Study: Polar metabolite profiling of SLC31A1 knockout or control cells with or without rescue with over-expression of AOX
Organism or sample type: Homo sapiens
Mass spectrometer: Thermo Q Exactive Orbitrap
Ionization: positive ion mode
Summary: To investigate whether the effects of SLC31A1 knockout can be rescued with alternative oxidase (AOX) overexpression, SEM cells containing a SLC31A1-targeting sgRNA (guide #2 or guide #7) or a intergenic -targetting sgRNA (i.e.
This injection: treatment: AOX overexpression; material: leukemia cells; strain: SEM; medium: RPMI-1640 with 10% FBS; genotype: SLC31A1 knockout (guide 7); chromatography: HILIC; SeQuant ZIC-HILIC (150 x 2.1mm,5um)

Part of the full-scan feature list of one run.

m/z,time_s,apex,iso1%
163.133,1145,8.8e4,-
244.191,1145,8.0e4,-
508.846,1147,5.4e4,-
484.895,1148,4.8e4,-
820.729,1148,3.3e4,-
250.988,1148,3.0e4,-
184.074,1148,2.8e4,-
206.943,1148,2.7e4,-
480.817,1148,2.6e4,-
159.113,1148,2.5e4,-
251.185,1150,5.3e4,-
292.908,1150,4.4e4,-
172.133,1152,8.9e4,-
190.107,1152,4.3e4,-
146.081,1158,8.6e4,-
193.144,1161,3.4e4,-
366.821,1162,3.0e4,-
374.853,1166,3.0e4,-
178.874,1167,3.3e4,-
136.076,1170,2.7e4,-
216.868,1172,2.8e4,-
324.855,1172,2.6e4,-
82.014,1172,2.5e4,-
165.068,1173,3.4e4,-
308.882,1175,5.4e4,-
316.870,1175,2.9e4,-
338.852,1178,2.9e4,-
202.918,1183,7.0e4,-
102.013,1183,3.3e4,-
234.923,1183,2.9e4,-
242.910,1184,4.7e4,-
166.065,1186,5.2e4,-
382.843,1186,2.7e4,-
120.024,1186,2.6e4,-
416.830,1186,2.5e4,-
182.078,1188,1.2e5,-
226.937,1188,5.7e4,-
202.934,1188,2.9e4,-
300.896,1189,3.5e4,-
176.092,1189,3.4e4,-
266.915,1189,2.6e4,-
237.993,1191,5.5e4,-
400.855,1191,3.3e4,-
143.040,1192,2.6e5,6
312.900,1192,7.0e4,-
125.038,1192,3.1e4,-
331.944,1192,2.6e4,-
294.227,1192,2.6e4,-
282.888,1192,2.5e4,-
239.027,1194,5.7e4,-
194.085,1194,3.0e4,-
218.949,1195,9.2e4,-
362.897,1195,6.7e4,-
241.155,1195,4.0e4,-
322.878,1195,2.9e4,-
141.051,1197,3.6e4,-
360.863,1197,3.2e4,-
460.821,1197,2.9e4,-
315.970,1198,9.8e4,-
198.001,1198,7.0e4,-
438.839,1198,5.8e4,27
215.028,1198,3.9e4,-
394.846,1198,3.3e4,-
188.176,1198,3.2e4,-
454.814,1198,3.0e4,-
142.948,1198,2.8e4,-
